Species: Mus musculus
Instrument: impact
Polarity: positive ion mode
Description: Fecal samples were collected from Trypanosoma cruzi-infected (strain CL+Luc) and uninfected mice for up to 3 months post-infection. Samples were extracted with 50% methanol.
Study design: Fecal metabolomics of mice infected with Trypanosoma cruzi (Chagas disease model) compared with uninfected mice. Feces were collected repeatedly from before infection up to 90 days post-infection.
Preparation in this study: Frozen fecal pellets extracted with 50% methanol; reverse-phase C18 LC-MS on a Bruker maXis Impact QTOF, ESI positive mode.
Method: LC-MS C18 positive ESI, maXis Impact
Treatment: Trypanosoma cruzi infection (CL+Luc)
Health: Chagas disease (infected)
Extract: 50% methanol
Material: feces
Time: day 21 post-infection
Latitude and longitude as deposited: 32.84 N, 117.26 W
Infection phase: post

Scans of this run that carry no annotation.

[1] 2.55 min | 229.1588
70.0714 : 32
72.0871 : 8
84.0868 : 7
86.1024 : 49
87.1072 : 3
116.0760 : 100
117.0804 : 5
130.0909 : 4

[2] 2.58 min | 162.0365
89.0445 : 44
91.0610 : 6
106.0709 : 5
107.0548 : 8
116.0546 : 100
117.0388 : 4
117.0594 : 10
128.0293 : 4
133.0579 : 12
134.0647 : 35
143.0409 : 6
144.0497 : 65
145.0541 : 13
146.0649 : 8

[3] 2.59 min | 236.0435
84.0872 : 7
110.0757 : 8
116.0553 : 9
134.0647 : 12
144.0493 : 18
146.0645 : 8
147.0517 : 9
162.0598 : 100
163.0636 : 8
192.0391 : 8
202.0211 : 12
210.0471 : 17
220.0320 : 16
228.0555 : 8

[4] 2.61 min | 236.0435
116.0564 : 8
119.0542 : 6
134.0647 : 12
144.0503 : 17
147.0499 : 6
148.0437 : 5
162.0600 : 100
163.0638 : 7
192.0387 : 6
202.0216 : 9
208.0114 : 7
210.0478 : 13
220.0320 : 12
228.0593 : 10

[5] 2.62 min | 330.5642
162.0599 : 100
163.0632 : 10
202.0221 : 8
208.0649 : 8
210.0478 : 8
220.0324 : 9
228.0586 : 5
238.0426 : 13
246.0115 : 7
254.0375 : 7
256.0533 : 14
264.0215 : 19
282.0319 : 41
300.0420 : 7

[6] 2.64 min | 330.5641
162.0598 : 100
163.0632 : 11
202.0218 : 7
208.0647 : 8
210.0480 : 8
220.0324 : 10
228.0582 : 5
238.0423 : 14
246.0111 : 7
254.0376 : 7
256.0525 : 13
264.0218 : 18
282.0322 : 40
300.0418 : 5

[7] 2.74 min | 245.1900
84.0867 : 7
85.0342 : 8
86.1025 : 58
134.0651 : 11
144.0497 : 18
162.0602 : 100
192.0385 : 9
202.0223 : 9
208.0338 : 8
210.0475 : 18
220.0327 : 17
228.0577 : 13
236.0285 : 9
238.0429 : 21

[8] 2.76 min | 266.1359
84.0869 : 20
110.0770 : 100
120.0865 : 48
137.0652 : 29
162.0609 : 22
176.0868 : 22
188.0393 : 14
194.0963 : 15
210.0487 : 18
221.1091 : 15
224.0532 : 29
228.0567 : 18
238.0428 : 24
254.0374 : 21

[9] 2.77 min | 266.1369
72.0871 : 19
84.0867 : 23
86.1025 : 23
110.0763 : 100
120.0858 : 66
137.0640 : 39
145.0333 : 27
159.0952 : 23
162.0580 : 34
176.0869 : 21
177.0603 : 27
188.0374 : 20
210.0491 : 20
224.0531 : 41

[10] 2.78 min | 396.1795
84.0493 : 22
86.1021 : 29
101.0769 : 26
110.0769 : 20
120.0864 : 60
136.0804 : 29
140.0751 : 55
141.0739 : 24
158.0864 : 22
162.0597 : 30
166.0915 : 53
185.0958 : 26
203.1064 : 100
231.1093 : 26

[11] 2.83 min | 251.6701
84.0500 : 15
84.0869 : 48
86.1024 : 72
102.0614 : 13
110.0764 : 36
129.1086 : 15
130.0916 : 42
137.0643 : 11
147.1169 : 16
170.1232 : 10
175.1230 : 17
234.9555 : 26
249.1632 : 100
250.1647 : 17

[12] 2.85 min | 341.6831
86.1024 : 16
110.0765 : 100
129.1066 : 6
136.0809 : 7
156.0834 : 10
159.0808 : 6
162.0597 : 69
163.0630 : 6
166.0918 : 7
221.1083 : 6
252.1138 : 7
267.1104 : 9
306.1242 : 10
324.1337 : 13

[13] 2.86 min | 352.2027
70.0715 : 23
86.1026 : 100
110.0769 : 48
120.0848 : 22
129.1070 : 50
130.0914 : 23
136.0813 : 46
143.1231 : 68
156.1080 : 29
165.0585 : 24
173.1322 : 29
182.0863 : 30
187.1483 : 41
201.1273 : 70

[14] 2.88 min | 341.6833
86.1028 : 23
102.0604 : 7
110.0765 : 100
111.0794 : 10
129.1057 : 7
136.0813 : 7
141.1079 : 8
162.0598 : 32
221.1063 : 8
249.1042 : 7
252.1126 : 7
253.0972 : 8
306.1237 : 15
324.1340 : 19

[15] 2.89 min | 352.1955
84.0865 : 28
86.1028 : 96
110.0771 : 29
120.0862 : 24
129.1072 : 59
130.0913 : 31
136.0814 : 100
143.1219 : 39
147.1177 : 36
156.1057 : 32
165.0587 : 43
182.0860 : 52
187.1481 : 22
201.1287 : 60

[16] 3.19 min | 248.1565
84.0865 : 20
91.0601 : 11
104.0681 : 11
107.0544 : 21
112.1182 : 28
113.0758 : 10
119.0543 : 8
120.0620 : 12
131.0552 : 8
155.1231 : 65
182.0778 : 10
210.0725 : 14
225.0955 : 100
226.0988 : 16

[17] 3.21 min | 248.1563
84.0871 : 13
91.0600 : 11
104.0681 : 7
107.0551 : 19
112.1173 : 24
113.0760 : 12
119.0547 : 7
120.0615 : 9
131.0539 : 10
155.1230 : 61
182.0763 : 6
210.0720 : 14
225.0950 : 100
226.0980 : 12

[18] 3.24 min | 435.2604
70.0726 : 50
86.1017 : 86
110.0767 : 63
120.0866 : 70
129.1073 : 45
136.0811 : 54
173.1326 : 55
185.1692 : 100
199.1121 : 57
204.1411 : 45
215.1416 : 31
227.1070 : 81
301.1570 : 28
318.1808 : 32

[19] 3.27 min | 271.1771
84.0873 : 13
107.0544 : 100
112.1172 : 36
113.0755 : 10
129.1437 : 7
134.0771 : 7
135.0491 : 16
148.0564 : 7
150.0721 : 43
155.1233 : 45
163.0812 : 18
165.0957 : 21
191.0746 : 40
206.1218 : 12

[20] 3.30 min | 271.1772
84.0863 : 14
107.0546 : 100
112.1173 : 38
113.0745 : 9
120.0859 : 12
129.1440 : 7
135.0490 : 15
150.0727 : 54
151.0775 : 7
155.1226 : 44
163.0804 : 16
165.0950 : 21
191.0753 : 33
206.1225 : 7

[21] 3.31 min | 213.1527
79.0604 : 17
81.0756 : 4
84.9659 : 5
91.0602 : 9
93.0762 : 27
97.0703 : 4
105.0493 : 4
105.0753 : 6
107.0914 : 24
133.1064 : 11
135.1224 : 100
136.1256 : 10
149.1368 : 6
153.1322 : 4

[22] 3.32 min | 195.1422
79.0609 : 24
91.0608 : 23
93.0749 : 24
95.0552 : 7
105.0476 : 9
105.0760 : 14
107.0556 : 17
107.0908 : 27
133.1074 : 10
135.0469 : 10
135.1221 : 100
136.1237 : 7
147.0686 : 11
174.9905 : 13

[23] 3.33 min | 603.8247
86.1026 : 38
150.0963 : 30
169.1021 : 40
180.1065 : 33
206.1221 : 77
275.1794 : 55
384.2315 : 30
496.7608 : 35
520.2831 : 100
521.2837 : 29
532.2823 : 32
550.2941 : 84
551.2962 : 27
586.3144 : 29

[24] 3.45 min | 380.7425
72.0877 : 14
86.1022 : 76
101.0779 : 14
110.0761 : 28
120.0869 : 38
142.1282 : 22
166.0910 : 35
185.1698 : 19
187.1485 : 100
188.1516 : 18
253.1709 : 57
267.1375 : 16
270.1946 : 13
279.1379 : 35

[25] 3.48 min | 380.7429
72.0860 : 28
74.0660 : 24
86.1024 : 99
110.0763 : 53
120.0862 : 72
136.0806 : 28
142.1285 : 37
159.0967 : 21
166.0910 : 57
185.1701 : 20
187.1488 : 100
253.1699 : 54
267.1377 : 26
279.1382 : 46

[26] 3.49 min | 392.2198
70.0722 : 13
86.1027 : 45
98.1012 : 24
110.0771 : 16
120.0860 : 48
129.1062 : 12
136.0813 : 19
159.0957 : 17
166.0919 : 13
183.1176 : 11
199.1489 : 27
235.1173 : 14
319.1762 : 100
320.1796 : 18

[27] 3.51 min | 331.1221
86.1026 : 10
110.0769 : 9
120.0864 : 6
121.0710 : 11
123.0497 : 38
149.0653 : 100
150.0702 : 9
152.0759 : 29
161.0634 : 34
165.0593 : 8
170.0868 : 9
173.1331 : 7
259.1206 : 16
295.0967 : 10

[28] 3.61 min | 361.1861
86.1034 : 5
120.0843 : 4
159.0961 : 4
289.1659 : 100
290.1708 : 13
303.1821 : 4
361.1868 : 83

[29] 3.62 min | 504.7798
70.0720 : 31
86.1029 : 100
110.0769 : 66
120.0861 : 70
136.0802 : 31
159.0960 : 38
173.1337 : 35
188.0748 : 38
201.1277 : 30
229.1591 : 59
236.1324 : 97
279.1378 : 40
485.2678 : 32
502.2941 : 51

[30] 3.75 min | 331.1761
110.0770 : 3
259.1554 : 100
260.1602 : 11
331.1758 : 93

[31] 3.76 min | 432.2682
86.1031 : 100
110.0769 : 34
120.0857 : 38
129.1082 : 20
130.0914 : 21
136.0809 : 95
143.1243 : 21
147.1181 : 43
159.0964 : 51
187.1124 : 25
199.1859 : 40
215.1066 : 24
279.1026 : 39
429.2479 : 28

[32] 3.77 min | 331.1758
259.1560 : 100
260.1587 : 9
331.1756 : 99

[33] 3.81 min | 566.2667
86.1019 : 31
110.0771 : 25
120.0869 : 25
130.0702 : 76
136.0811 : 27
159.0959 : 100
160.1005 : 15
162.0815 : 19
180.1060 : 15
233.1527 : 22
234.1387 : 26
235.1217 : 35
272.1789 : 25
331.1590 : 18

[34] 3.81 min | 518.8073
86.1030 : 100
110.0770 : 35
116.0760 : 26
120.0863 : 89
136.0793 : 24
147.1172 : 30
156.0821 : 26
159.0969 : 26
180.1084 : 25
199.1841 : 28
211.1458 : 27
212.1102 : 27
260.1994 : 25
263.1420 : 27

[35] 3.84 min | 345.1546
86.1028 : 10
107.0549 : 5
110.0773 : 9
120.0854 : 12
130.0632 : 6
132.1068 : 6
147.1220 : 7
159.1232 : 6
221.1337 : 5
273.1354 : 100
274.1357 : 9
287.1520 : 15
327.1087 : 6
345.1551 : 100

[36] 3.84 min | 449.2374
86.1024 : 17
110.0770 : 7
120.0868 : 14
130.0702 : 8
132.0858 : 8
143.1228 : 6
159.0954 : 28
170.0639 : 9
180.1074 : 9
187.0900 : 10
263.1415 : 6
377.2177 : 100
378.2214 : 21
449.2368 : 91

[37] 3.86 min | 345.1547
86.1029 : 10
105.0739 : 9
109.1065 : 9
110.0763 : 15
119.0927 : 8
137.1375 : 26
147.1226 : 10
157.1064 : 10
159.0929 : 9
159.1217 : 9
161.1358 : 9
273.1352 : 100
309.0908 : 10
345.1567 : 78

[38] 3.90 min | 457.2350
86.1023 : 18
107.0542 : 19
120.0866 : 11
126.0963 : 34
143.1232 : 13
144.1064 : 31
187.1493 : 13
199.1848 : 18
206.1220 : 100
207.1270 : 17
229.1591 : 78
291.1731 : 17
292.1590 : 22
309.1845 : 49

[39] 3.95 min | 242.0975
94.0459 : 8
122.0415 : 21
137.0643 : 100
138.0690 : 6
160.9956 : 21
179.0064 : 30
197.0157 : 38
198.0228 : 6
211.0329 : 11
211.0794 : 7
215.0265 : 27
229.0445 : 6
229.0865 : 8
238.0191 : 6

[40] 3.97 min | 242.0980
107.0543 : 9
110.0778 : 12
119.0905 : 11
122.0412 : 24
137.0648 : 100
150.0701 : 11
160.9972 : 14
179.0076 : 29
193.0691 : 8
197.0175 : 57
211.0314 : 8
211.0802 : 10
215.0262 : 30
229.0922 : 14

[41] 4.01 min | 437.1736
86.1029 : 5
107.0544 : 5
120.0867 : 6
181.0555 : 5
206.1235 : 6
349.0770 : 12
363.1748 : 5
366.1017 : 12
378.1010 : 100
379.1036 : 20
420.1512 : 33
421.1520 : 9
434.2156 : 5
435.2019 : 11

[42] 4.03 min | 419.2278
120.0870 : 5
130.0715 : 3
159.0954 : 4
347.2074 : 100
348.2108 : 16
419.2285 : 83

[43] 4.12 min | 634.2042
518.2270 : 4
522.2471 : 4
534.2209 : 16
535.2247 : 5
536.2370 : 100
537.2395 : 31
538.2381 : 10
552.2325 : 4
554.2472 : 8

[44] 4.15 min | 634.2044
518.2267 : 3
522.2472 : 4
534.2216 : 11
535.2253 : 3
536.2371 : 100
537.2401 : 32
538.2381 : 8
554.2487 : 8
555.2511 : 3

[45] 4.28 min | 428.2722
85.0346 : 29
107.0916 : 12
120.0859 : 20
131.0759 : 13
144.1069 : 21
147.1214 : 17
149.1374 : 55
159.0957 : 14
187.1506 : 11
205.1638 : 18
223.1732 : 24
361.2234 : 74
384.2774 : 100
385.2793 : 18

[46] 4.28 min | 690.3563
86.1022 : 23
120.0851 : 21
183.1541 : 75
199.1853 : 57
211.1485 : 73
217.1405 : 32
227.1797 : 27
233.1538 : 33
279.1751 : 21
312.1967 : 32
443.2879 : 100
444.2917 : 27
536.2375 : 31
541.3015 : 34

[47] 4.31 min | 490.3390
85.0351 : 10
86.1023 : 16
109.1072 : 6
116.0750 : 5
120.0864 : 20
144.1070 : 8
185.1700 : 14
213.1637 : 8
233.1701 : 9
265.2229 : 6
275.2053 : 9
293.2142 : 21
294.2188 : 5
490.3404 : 100

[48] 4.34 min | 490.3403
86.1023 : 19
116.0767 : 35
120.0864 : 80
121.0893 : 12
159.1219 : 13
185.1701 : 29
213.1624 : 19
233.1699 : 31
249.1542 : 13
263.1412 : 13
275.2048 : 14
293.2155 : 19
367.1791 : 16
490.3401 : 100

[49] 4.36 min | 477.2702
85.0348 : 4
279.2381 : 3
351.1858 : 6
369.1954 : 3
405.2486 : 73
406.2518 : 18
407.2582 : 2
419.2670 : 3
475.2833 : 2
477.2695 : 100

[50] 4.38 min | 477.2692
247.0879 : 3
279.2352 : 3
301.1545 : 3
351.1895 : 7
352.1901 : 4
369.1964 : 5
405.2481 : 84
406.2503 : 18
452.1762 : 3
475.2898 : 3
477.2691 : 100

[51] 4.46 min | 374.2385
81.0768 : 77
95.0913 : 100
107.0909 : 55
109.1064 : 78
119.0909 : 45
121.1058 : 56
133.1060 : 47
135.1224 : 64
147.1209 : 61
159.1226 : 45
161.1363 : 47
261.2241 : 45
279.2357 : 51
355.2675 : 51

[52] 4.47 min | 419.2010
191.0650 : 18
209.0742 : 28
249.1063 : 24
273.1719 : 58
274.1747 : 13
289.1372 : 18
295.1466 : 21
307.1453 : 49
345.1911 : 94
346.1974 : 14
347.1801 : 67
348.1801 : 12
417.2120 : 72
419.2003 : 100

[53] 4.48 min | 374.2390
81.0765 : 61
95.0912 : 100
107.0917 : 35
109.1072 : 69
119.0907 : 38
121.1058 : 55
133.1063 : 45
135.1220 : 54
145.1068 : 38
147.1218 : 46
261.2255 : 39
279.2357 : 53
295.2118 : 34
313.2228 : 34

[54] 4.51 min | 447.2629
110.0772 : 6
151.1157 : 3
156.0807 : 4
351.1857 : 4
375.2385 : 100
376.2420 : 20
445.2598 : 13
447.2608 : 96

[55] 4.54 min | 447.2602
110.0764 : 4
375.2390 : 100
376.2421 : 22
377.2437 : 3
445.2574 : 9
447.2601 : 89

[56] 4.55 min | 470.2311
110.0766 : 8
120.0866 : 4
147.1174 : 4
156.0818 : 14
159.1217 : 4
180.1081 : 5
327.1366 : 4
345.1475 : 100
346.1491 : 18
347.1649 : 5
351.1853 : 8
369.1989 : 4
422.3070 : 5
468.3080 : 18

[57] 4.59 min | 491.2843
120.0870 : 4
149.1020 : 3
209.1366 : 3
233.1694 : 3
351.1873 : 5
369.2004 : 5
419.2637 : 81
420.2672 : 18
421.2700 : 3
489.3167 : 3
491.2853 : 100

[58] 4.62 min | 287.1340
85.0346 : 45
95.0912 : 7
105.0777 : 7
144.1056 : 15
145.1054 : 10
147.1219 : 7
159.1220 : 7
162.1179 : 41
163.9740 : 38
181.9839 : 69
199.9940 : 100
218.0050 : 24
233.1388 : 7
254.0018 : 8

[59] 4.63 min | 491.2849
120.0852 : 3
149.1004 : 2
233.1688 : 3
351.1857 : 4
367.1303 : 5
368.1370 : 3
369.1972 : 3
372.2634 : 3
419.2642 : 67
420.2666 : 12
421.2714 : 2
489.3203 : 2
491.2842 : 100

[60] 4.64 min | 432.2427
109.1069 : 15
159.1229 : 14
161.1360 : 15
162.1167 : 26
216.1101 : 18
228.0511 : 100
229.0585 : 77
240.1083 : 28
293.2169 : 17
304.1217 : 16
351.1867 : 15
369.1975 : 27
414.2360 : 18
432.2422 : 32

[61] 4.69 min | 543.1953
317.1781 : 8
395.4864 : 4
401.1966 : 100
402.1993 : 29
403.1998 : 3
427.2203 : 4
445.2306 : 12
446.2328 : 5
460.2717 : 7
463.2378 : 4
525.1852 : 5
541.2996 : 4
543.1957 : 10

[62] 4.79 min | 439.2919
85.0345 : 52
103.0815 : 15
123.0494 : 100
124.0520 : 8
131.0757 : 60
137.0644 : 9
144.1072 : 19
149.0662 : 6
163.0804 : 8
249.1888 : 29
277.1841 : 91
278.1873 : 18
379.2142 : 26
439.2907 : 36

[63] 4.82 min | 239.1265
105.0441 : 13
112.9958 : 21
115.0119 : 16
125.0606 : 25
133.0219 : 38
134.0655 : 53
145.0762 : 20
151.0328 : 27
153.0710 : 12
154.0807 : 100
174.0960 : 69
191.0622 : 29
203.1154 : 40
209.0724 : 23

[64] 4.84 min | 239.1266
105.0453 : 12
112.9959 : 10
115.0110 : 20
125.0576 : 7
133.0225 : 23
133.0562 : 13
134.0634 : 26
151.0320 : 11
153.0717 : 18
154.0798 : 100
174.0958 : 65
191.0624 : 22
203.1152 : 27
209.0746 : 16

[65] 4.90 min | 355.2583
81.0767 : 21
105.0758 : 23
107.0920 : 25
119.0910 : 34
133.1071 : 28
145.1055 : 32
147.1218 : 37
159.1226 : 44
161.1373 : 28
199.1541 : 23
213.1696 : 27
261.1880 : 21
353.2383 : 60
355.2603 : 100

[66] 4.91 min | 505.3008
355.2660 : 9
356.2668 : 3
373.2790 : 2
433.2797 : 54
434.2836 : 12
435.2841 : 2
447.2938 : 3
503.2988 : 3
505.3005 : 100

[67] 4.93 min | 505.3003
135.1219 : 1
355.2656 : 9
356.2665 : 3
373.2731 : 2
375.2333 : 1
411.2482 : 2
433.2791 : 36
434.2830 : 11
435.2803 : 2
447.2947 : 7
485.2766 : 1
502.3013 : 2
503.3069 : 4
505.3010 : 100

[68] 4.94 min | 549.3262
355.2670 : 4
381.3190 : 4
399.3323 : 2
417.3433 : 1
430.3076 : 2
455.3157 : 5
463.2043 : 1
473.3259 : 2
477.3057 : 35
478.3099 : 9
479.3104 : 1
546.3491 : 2
547.3620 : 13
549.3264 : 100

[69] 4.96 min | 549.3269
159.1234 : 3
355.2655 : 4
381.3171 : 4
399.3265 : 2
427.1927 : 4
445.2021 : 4
455.3181 : 2
463.2144 : 3
477.3062 : 29
478.3086 : 8
491.3193 : 2
546.3241 : 3
547.3594 : 21
549.3264 : 100

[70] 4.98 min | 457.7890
131.0761 : 5
133.1051 : 4
135.1215 : 6
149.1012 : 13
159.1213 : 6
161.1381 : 5
355.2653 : 11
387.2379 : 7
389.2528 : 100
390.2574 : 8
427.1967 : 4
429.2336 : 5
431.2666 : 7
447.2442 : 6

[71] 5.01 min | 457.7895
105.0759 : 5
121.1062 : 5
131.0749 : 5
149.1017 : 12
159.1216 : 11
161.1384 : 5
189.1307 : 6
355.2682 : 11
389.2537 : 100
429.2364 : 7
431.2702 : 8
432.2746 : 5
447.2410 : 11
448.2529 : 5

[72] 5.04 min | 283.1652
105.0752 : 22
119.0909 : 12
145.1056 : 15
159.1221 : 22
187.1104 : 14
191.1113 : 12
197.1134 : 24
200.1190 : 15
206.1191 : 43
215.1241 : 67
224.1286 : 100
233.1343 : 29
269.1110 : 13
271.1252 : 13

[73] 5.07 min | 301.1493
85.0345 : 67
129.0819 : 8
144.1071 : 13
162.1177 : 41
163.9741 : 52
180.1072 : 10
181.9842 : 86
199.9948 : 100
218.0047 : 28
240.9952 : 7
243.1549 : 10
254.0035 : 10
282.0347 : 7
292.0558 : 13

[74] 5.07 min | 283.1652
95.0910 : 12
105.0753 : 17
145.1068 : 16
147.1217 : 12
159.1219 : 21
187.1128 : 18
196.1121 : 16
197.1120 : 17
200.1180 : 19
206.1188 : 41
215.1237 : 79
224.1293 : 100
233.1348 : 25
269.1098 : 15

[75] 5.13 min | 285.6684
95.0912 : 13
105.0758 : 12
159.1216 : 14
190.0988 : 11
196.0990 : 18
197.1129 : 10
200.1192 : 15
203.1074 : 11
206.1187 : 43
215.1244 : 82
224.1291 : 100
233.1343 : 29
269.1110 : 12
271.1248 : 11

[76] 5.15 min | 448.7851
133.1063 : 7
147.1221 : 7
159.1218 : 15
161.1368 : 6
355.2655 : 26
356.2705 : 9
373.2781 : 6
410.2642 : 5
411.2227 : 7
429.2345 : 32
430.2366 : 10
445.2291 : 8
446.2802 : 10
447.2435 : 100

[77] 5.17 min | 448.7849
124.0811 : 12
133.1074 : 8
140.1126 : 10
159.1218 : 14
161.1370 : 7
253.1976 : 8
355.2663 : 37
356.2686 : 11
411.2259 : 10
429.2343 : 36
430.2371 : 10
445.2276 : 7
446.2774 : 10
447.2456 : 100

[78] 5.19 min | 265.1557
95.0905 : 33
105.0743 : 39
107.0908 : 35
119.0912 : 29
131.0911 : 37
133.1065 : 33
145.1061 : 37
159.1218 : 44
174.0962 : 32
197.1123 : 30
206.1186 : 59
215.1240 : 83
224.1294 : 100
233.1331 : 38

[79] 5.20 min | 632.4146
159.1218 : 12
337.2558 : 9
353.2506 : 9
355.2666 : 64
356.2688 : 20
373.2773 : 24
429.2334 : 14
447.2441 : 37
448.2472 : 9
463.2395 : 12
465.2537 : 33
483.2622 : 13
536.2349 : 19
632.4142 : 100

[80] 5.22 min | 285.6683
95.0919 : 11
145.1066 : 10
159.1227 : 14
178.1039 : 9
191.1107 : 10
196.1021 : 12
197.1125 : 11
200.1185 : 17
203.1071 : 10
206.1190 : 40
215.1242 : 68
224.1290 : 100
233.1343 : 37
271.1245 : 9

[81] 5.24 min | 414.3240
85.0346 : 68
93.0748 : 11
105.0745 : 9
107.0892 : 10
121.1065 : 8
123.1221 : 9
135.1207 : 9
144.1068 : 20
145.1057 : 8
147.1224 : 16
159.1223 : 9
213.1677 : 8
337.2409 : 9
414.3234 : 100

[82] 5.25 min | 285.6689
95.0913 : 10
105.0754 : 10
145.1059 : 11
147.1224 : 10
159.1217 : 15
191.1115 : 10
196.1003 : 11
197.1128 : 10
200.1187 : 16
206.1183 : 32
215.1236 : 66
224.1291 : 100
233.1349 : 29
269.1108 : 10

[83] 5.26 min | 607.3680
166.0907 : 2
413.2693 : 1
467.2498 : 3
485.2594 : 7
486.2673 : 2
535.3496 : 15
536.3505 : 4
565.2148 : 3
571.3215 : 2
583.2271 : 2
589.3370 : 1
604.3679 : 1
605.3422 : 2
607.3683 : 100

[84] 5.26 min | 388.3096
133.1065 : 29
145.1055 : 56
147.1217 : 39
159.1218 : 97
161.1379 : 29
173.1368 : 31
195.1425 : 27
197.1378 : 61
213.1676 : 29
337.2558 : 29
353.2504 : 60
355.2659 : 100
371.2596 : 29
388.3096 : 35

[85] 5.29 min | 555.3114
85.0347 : 13
105.0757 : 6
119.0902 : 7
122.0329 : 6
130.0553 : 20
130.0912 : 6
133.1058 : 7
144.1068 : 14
164.0430 : 7
189.1682 : 14
333.2076 : 15
455.3154 : 5
553.2957 : 9
555.3120 : 100

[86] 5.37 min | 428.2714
145.1063 : 6
147.1219 : 7
159.1212 : 8
161.1380 : 7
199.1525 : 6
213.1685 : 7
245.1573 : 8
247.1731 : 7
337.2563 : 5
355.2667 : 100
356.2700 : 27
373.2765 : 15
411.2232 : 17
412.2261 : 5

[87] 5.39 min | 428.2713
145.1062 : 5
147.1218 : 8
159.1219 : 7
161.1375 : 5
199.1528 : 5
213.1682 : 8
227.1843 : 5
245.1576 : 7
247.1733 : 5
355.2664 : 100
356.2701 : 28
373.2764 : 10
393.2111 : 5
411.2241 : 16

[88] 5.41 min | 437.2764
119.0900 : 16
149.1001 : 19
159.1206 : 18
204.1786 : 50
213.1674 : 18
267.2105 : 62
276.1986 : 22
335.1934 : 40
339.2343 : 23
353.2035 : 24
355.2654 : 100
356.2698 : 35
409.1841 : 33
427.1955 : 21

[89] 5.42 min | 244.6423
97.9727 : 27
105.0755 : 46
107.0913 : 37
115.9837 : 29
159.1218 : 25
169.0748 : 23
170.0821 : 50
183.0909 : 25
196.0982 : 25
197.1099 : 24
203.0644 : 23
206.1189 : 44
215.1231 : 26
224.1296 : 100

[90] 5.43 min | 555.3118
85.0343 : 21
119.0905 : 6
122.0321 : 6
130.0915 : 12
131.0763 : 8
133.1057 : 6
144.1072 : 13
164.0429 : 6
183.0698 : 7
189.1680 : 9
274.1153 : 6
333.2098 : 24
378.2678 : 5
555.3117 : 100

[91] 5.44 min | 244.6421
81.0764 : 30
91.0597 : 23
97.9727 : 33
105.0761 : 46
107.0911 : 44
119.0901 : 30
145.1059 : 27
169.0757 : 26
170.0827 : 56
197.1112 : 30
203.1065 : 24
206.1174 : 35
215.1248 : 32
224.1291 : 100
